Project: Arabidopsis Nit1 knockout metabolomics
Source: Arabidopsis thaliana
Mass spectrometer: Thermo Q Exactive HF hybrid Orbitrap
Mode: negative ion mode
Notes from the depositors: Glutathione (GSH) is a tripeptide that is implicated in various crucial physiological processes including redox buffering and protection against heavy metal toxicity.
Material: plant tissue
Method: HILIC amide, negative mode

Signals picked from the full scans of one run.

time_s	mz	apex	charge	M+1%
170	265.912	1.0e6	-	-
170	417.045	7.3e5	-	-
172	212.075	9.3e5	-	-
172	217.035	7.8e5	-	-
172	416.052	1.1e6	-	-
174	254.015	5.4e5	-	-
174	61.395	2.0e6	-	-
174	100.932	3.5e5	-	-
174	116.927	3.2e5	-	-
174	245.030	2.9e5	-	-
175	173.008	2.6e5	-	-
176	345.046	1.5e6	-	-
177	62.587	2.2e6	-	-
177	182.045	2.7e5	-	-
177	408.042	1.0e6	-	-
178	385.114	3.6e6	1	17
178	112.027	1.9e6	-	-
178	112.030	9.9e5	-	-
178	277.104	7.2e5	-	-
178	112.278	3.1e5	-	-
178	60.475	2.6e5	-	-
179	450.198	2.6e6	1	21
179	269.907	2.0e6	-	-
179	247.892	6.3e5	-	-
180	212.075	8.4e5	-	-
181	62.388	3.1e5	-	-
181	345.046	1.5e6	-	-
181	451.118	1.3e6	-	-
181	582.184	1.1e6	-	-
182	159.886	3.6e5	-	-
183	195.052	1.2e6	-	-
183	100.932	3.9e5	-	-
183	248.894	8.3e5	-	-
183	116.927	6.4e5	-	-
184	115.920	6.2e5	-	-
185	61.395	2.3e6	-	-
186	242.899	3.2e5	-	-
189	211.024	3.4e6	-	-
189	450.187	1.0e6	-	-
189	240.036	7.9e5	-	-
191	62.387	3.7e5	-	-
191	203.019	1.5e6	-	-
191	200.020	5.8e5	-	-
191	247.892	4.8e5	-	-
192	115.002	3.1e5	-	-
193	62.588	1.9e6	-	-
193	269.907	1.3e6	-	-
193	115.920	8.0e5	-	-
193	265.912	1.1e6	-	-
193	263.016	1.1e6	-	-
193	162.913	5.2e5	-	-
193	100.932	3.5e5	-	-
194	164.937	6.0e5	-	-
194	124.983	3.1e6	-	-
194	240.902	2.2e6	-	-
194	213.916	2.0e6	-	-
194	464.178	2.8e5	-	-
195	149.912	7.9e5	-	-
195	212.004	7.0e5	-	-
195	62.387	3.1e5	-	-
196	212.075	9.5e5	-	-
197	450.199	2.6e6	1	29
198	448.129	4.2e5	-	-
198	62.588	2.0e6	-	-
199	62.121	3.2e6	-	-
200	61.395	2.3e6	-	-
201	247.947	3.8e6	-	-
201	62.587	2.3e6	-	-
201	408.042	1.8e6	-	-
201	269.907	1.8e6	-	-
201	103.919	1.6e6	-	-
201	112.030	4.9e5	-	-
201	62.388	3.1e5	-	-
201	241.911	4.4e6	-	-
201	345.047	2.5e6	-	-
202	62.399	7.3e5	-	-
202	61.395	2.3e6	-	-
202	115.920	3.6e5	-	-
203	112.027	9.6e5	-	-
204	128.034	3.5e6	-	-
204	149.912	8.1e5	-	-
204	223.036	1.6e6	-	-
204	416.084	1.3e6	-	-
204	197.906	8.0e5	-	-
205	263.016	9.1e5	-	-
205	116.927	7.7e5	-	-
206	303.887	8.4e5	-	-
207	62.588	1.9e6	-	-
209	245.895	4.3e6	-	-
209	140.968	4.0e6	-	-
209	305.070	3.6e6	-	-
209	281.070	2.5e6	-	-
209	289.020	2.0e6	-	-
209	239.904	1.8e6	-	-
209	281.099	1.6e6	-	-
209	122.975	1.1e6	-	-
209	287.041	1.0e6	-	-
209	145.013	9.0e5	-	-
209	315.073	8.3e5	-	-
209	248.023	7.0e5	-	-
209	159.886	4.9e5	-	-
210	263.016	2.0e6	-	-
210	450.199	1.3e6	-	-
210	182.926	5.3e5	-	-
210	744.492	4.1e5	-	-
210	793.515	3.8e5	-	-
210	388.089	3.7e5	-	-
210	745.503	3.7e5	-	-
210	247.892	3.7e5	-	-
210	214.880	2.6e6	-	-
210	100.932	1.9e6	-	-
210	248.922	4.3e5	-	-
210	133.013	3.1e5	-	-
210	115.002	1.0e6	-	-
210	134.894	9.4e5	-	-
210	216.877	8.9e5	-	-
210	224.827	4.6e5	-	-
210	222.830	4.4e5	-	-
210	101.023	3.8e5	-	-
210	168.886	3.6e5	-	-
210	136.891	2.8e5	-	-
210	105.018	2.6e5	-	-
211	431.193	2.5e6	-	-
211	197.807	2.1e6	-	-
211	195.810	1.6e6	-	-
211	132.867	8.2e5	-	-
211	144.922	5.6e5	-	-
211	218.103	5.4e5	-	-
211	99.008	4.0e5	-	-
211	362.073	3.3e5	-	-
211	464.178	2.9e5	-	-
211	153.868	2.6e5	-	-
211	137.035	2.4e5	-	-
213	89.023	9.8e5	-	-
213	115.002	7.4e5	-	-
213	129.018	5.7e5	-	-
216	112.987	3.7e5	-	-
216	89.023	3.1e6	-	-
216	133.050	4.9e5	-	-
216	71.013	3.8e5	-	-
216	742.476	3.3e5	-	-
216	397.147	2.7e5	-	-
217	161.081	9.7e5	-	-
217	115.003	7.3e5	-	-
217	129.038	6.5e5	-	-
217	421.164	4.4e5	1	25
217	149.045	4.1e5	-	-
217	258.043	4.0e5	1	16
217	301.032	4.4e5	1	13
217	116.927	3.2e5	-	-
217	115.920	3.5e5	-	-
218	221.045	1.7e6	-	-
219	61.979	2.9e5	-	-
220	152.034	7.7e5	-	-
220	385.091	3.8e5	-	-
220	115.920	3.1e5	-	-
221	322.093	1.1e6	1	19
221	433.209	1.1e6	-	-
221	203.997	6.1e5	1	7
222	129.018	1.2e6	-	-
222	147.065	1.1e6	-	-
223	399.094	1.1e6	1	18
223	111.008	3.6e5	-	-
223	115.920	3.3e5	-	-
223	116.927	3.1e5	-	-
223	100.003	4.0e6	-	-
223	219.044	2.1e6	-	-
223	192.033	3.3e5	-	-
224	91.002	1.8e6	-	-
224	128.009	1.3e6	-	-
224	106.980	4.9e5	-	-
225	280.046	7.8e5	1	21
225	115.003	5.0e5	-	-
225	209.066	3.7e5	-	-
225	163.060	2.9e5	-	-
227	128.009	1.5e6	-	-
227	112.987	5.0e5	-	-
227	111.008	3.6e5	1	5
228	405.141	3.5e5	1	21
229	224.056	2.9e5	-	-
230	142.998	1.9e6	-	-
230	128.009	1.4e6	1	5
230	344.099	1.4e6	1	13
230	99.008	9.5e5	-	-
230	493.175	6.7e5	1	23
230	134.894	3.6e5	-	-
230	353.182	2.8e5	-	-
231	122.975	4.3e5	-	-
232	112.987	5.0e5	-	-
233	147.065	2.5e6	-	-
233	431.193	2.4e6	1	24
233	129.018	1.6e6	-	-
233	377.109	6.6e5	-	-
233	309.119	6.5e5	1	13
233	134.894	4.0e5	-	-
233	115.920	3.7e5	-	-
235	448.183	2.3e6	1	22
235	91.002	1.7e6	-	-
235	199.804	9.8e5	-	-
235	122.024	6.7e5	-	-
235	421.164	6.1e5	-	-
235	115.920	3.8e5	-	-
235	61.978	2.7e5	-	-
235	132.867	1.1e6	-	-
237	464.178	4.6e5	1	25
237	503.214	2.9e5	-	-
237	277.861	2.8e5	-	-
237	309.047	8.5e5	1	11
237	217.971	4.8e5	-	-
237	128.931	4.6e5	-	-
237	257.028	4.4e5	-	-
238	147.065	2.3e6	-	-
238	273.002	7.7e5	-	-
238	216.944	6.1e5	-	-
238	201.996	3.7e5	-	-
238	279.858	2.7e5	-	-
238	113.023	2.5e5	-	-
238	149.045	4.4e5	-	-
238	235.919	2.8e5	-	-
239	99.008	3.1e6	1	6
239	254.096	9.5e5	1	19
240	117.042	1.1e6	-	-
240	100.003	3.9e6	-	-
240	89.023	3.8e6	-	-
240	226.108	3.4e6	1	12
240	122.975	7.2e5	-	-
240	231.932	7.1e5	-	-
240	243.064	6.3e5	-	-
240	213.017	6.2e5	1	6
240	240.036	6.1e5	-	-
240	189.076	5.9e5	1	11
240	173.045	5.0e5	-	-
241	100.932	1.4e6	-	-
241	167.045	9.1e5	-	-
241	101.023	5.9e5	-	-
241	211.072	2.8e5	-	-
242	116.927	3.7e5	-	-
242	148.061	2.9e5	-	-
242	118.022	1.8e6	-	-
242	171.029	3.6e5	-	-
243	99.008	1.8e6	-	-
243	73.028	1.6e6	-	-
243	181.071	2.1e6	-	-
243	189.857	7.0e5	-	-
243	115.003	6.2e5	-	-
243	337.070	4.2e5	-	-
243	135.065	3.4e5	-	-
244	112.984	4.4e5	-	-
245	129.018	1.3e6	-	-
245	322.093	1.2e6	1	17
245	364.089	6.8e5	-	-
245	385.090	2.8e5	-	-
245	133.050	9.2e5	-	-
245	148.069	2.6e5	-	-
245	301.093	2.5e5	-	-
247	347.099	3.4e6	1	15
247	91.003	1.6e6	-	-
247	186.113	4.3e5	-	-
247	162.838	4.1e5	-	-
248	147.065	3.5e6	-	-
248	350.037	1.5e6	1	11
248	387.166	1.5e6	1	18
248	133.050	1.4e6	1	5
248	377.101	1.3e6	1	18
248	132.867	1.2e6	-	-
248	187.860	1.1e6	-	-
248	404.120	1.1e6	1	18
248	388.053	6.2e5	1	17
248	112.987	6.0e5	-	-
248	160.841	4.9e5	-	-
248	101.023	3.9e5	-	-
248	450.162	3.7e5	1	23
248	272.078	3.4e5	-	-
248	335.073	3.1e5	1	13
248	357.120	3.0e5	1	22
248	71.013	4.5e5	-	-
249	129.018	2.1e6	-	-
249	128.958	3.3e5	-	-
249	190.928	2.9e5	-	-
249	379.098	4.4e5	-	-
249	112.987	1.1e6	-	-
250	85.028	8.9e5	-	-
250	288.044	8.8e5	-	-
251	253.039	4.2e5	-	-
251	100.011	3.5e5	-	-
251	276.036	3.1e5	-	-
251	91.002	2.0e6	-	-
252	292.031	3.3e6	-	-
252	243.051	1.8e6	-	-
252	132.867	1.6e6	-	-
252	323.018	6.9e5	-	-
252	140.985	6.8e5	-	-
252	189.076	4.4e5	-	-
252	269.031	2.7e5	-	-
253	100.003	4.4e6	-	-
253	281.052	6.0e5	-	-
253	151.003	5.7e5	-	-
253	227.019	5.5e5	-	-
253	169.013	4.9e5	-	-
253	300.017	3.1e5	-	-
253	325.015	2.6e5	-	-
254	309.047	6.3e5	1	16
254	83.013	3.1e6	-	-
254	115.002	2.0e6	-	-
254	100.011	1.5e6	-	-
254	419.139	6.7e5	-	-
254	254.031	4.5e5	-	-
254	166.995	3.9e5	-	-
254	61.978	3.2e5	-	-
255	100.003	3.7e6	-	-
255	144.001	3.5e6	-	-
255	227.058	4.9e5	-	-
255	213.017	3.1e5	-	-
255	229.055	2.5e5	-	-
255	223.046	2.5e6	1	12
255	72.992	2.3e6	-	-
255	101.023	2.2e6	-	-
255	229.997	2.2e6	-	-
255	177.040	2.0e6	-	-
255	134.864	1.1e6	-	-
255	351.057	6.7e5	-	-
255	136.862	5.6e5	-	-
255	141.018	3.5e5	-	-
255	320.062	2.5e5	-	-
256	418.136	3.2e6	-	-
256	361.151	1.8e6	-	-
256	275.041	1.3e6	-	-
256	385.151	1.2e6	-	-
256	63.503	7.8e5	-	-
256	86.756	7.6e5	-	-
256	367.041	7.5e5	-	-
256	142.967	7.1e5	-	-
256	346.909	4.1e5	-	-
256	293.035	4.0e5	-	-
256	185.008	3.7e5	-	-
256	309.102	3.6e5	-	-
256	553.178	3.5e5	-	-
256	135.029	3.5e5	-	-
256	353.109	3.5e5	-	-
256	447.959	2.9e5	-	-
256	227.020	2.7e5	-	-
256	215.019	2.6e5	-	-
257	83.013	3.7e6	-	-
257	68.997	4.7e5	-	-
257	305.114	3.3e5	-	-
257	183.999	2.8e6	-	-
257	208.985	2.5e6	1	8
257	120.995	9.9e5	-	-
257	140.009	6.8e5	-	-
257	390.037	5.8e5	-	-
257	88.987	5.6e5	-	-
257	581.188	4.7e5	-	-
257	230.997	4.6e5	-	-
257	373.022	3.7e5	-	-
257	409.063	3.1e5	-	-
257	297.098	2.8e5	-	-
257	179.055	2.6e5	-	-
257	147.029	2.3e6	-	-
257	122.975	2.3e6	-	-
257	391.033	2.3e6	1	14
257	349.030	2.0e6	-	-
257	124.987	2.0e6	-	-
257	228.051	1.9e6	-	-
257	87.007	1.5e6	-	-
257	159.029	1.4e6	-	-
257	248.023	1.4e6	-	-
257	287.005	1.4e6	-	-
257	256.020	1.3e6	-	-
257	817.515	1.2e6	1	35
257	127.003	7.8e5	-	-
257	400.945	7.6e5	-	-
257	176.027	6.7e5	1	19
257	289.057	5.5e5	-	-
257	377.054	5.2e5	-	-
257	837.483	5.0e5	-	-
257	321.100	4.5e5	-	-
257	254.000	4.4e5	-	-
257	63.505	4.0e5	-	-
257	189.003	3.9e5	-	-
257	155.009	3.8e5	-	-
257	86.758	3.8e5	-	-
257	290.945	3.5e5	-	-
257	409.099	3.2e5	-	-
257	217.071	3.1e5	-	-
257	311.169	2.9e5	-	-
257	170.993	2.8e5	-	-
258	83.013	4.1e6	1	6
258	78.917	2.5e6	-	-
258	259.119	1.4e6	1	19
258	178.815	1.1e6	-	-
258	174.016	4.7e5	-	-
258	254.031	4.6e5	-	-
258	67.018	4.6e5	-	-
258	130.998	3.3e5	-	-
258	305.013	3.3e5	-	-
258	240.996	3.0e5	-	-
258	256.971	2.9e5	-	-
258	91.002	1.7e6	-	-
258	325.078	8.4e5	-	-
259	815.500	2.3e6	1	48
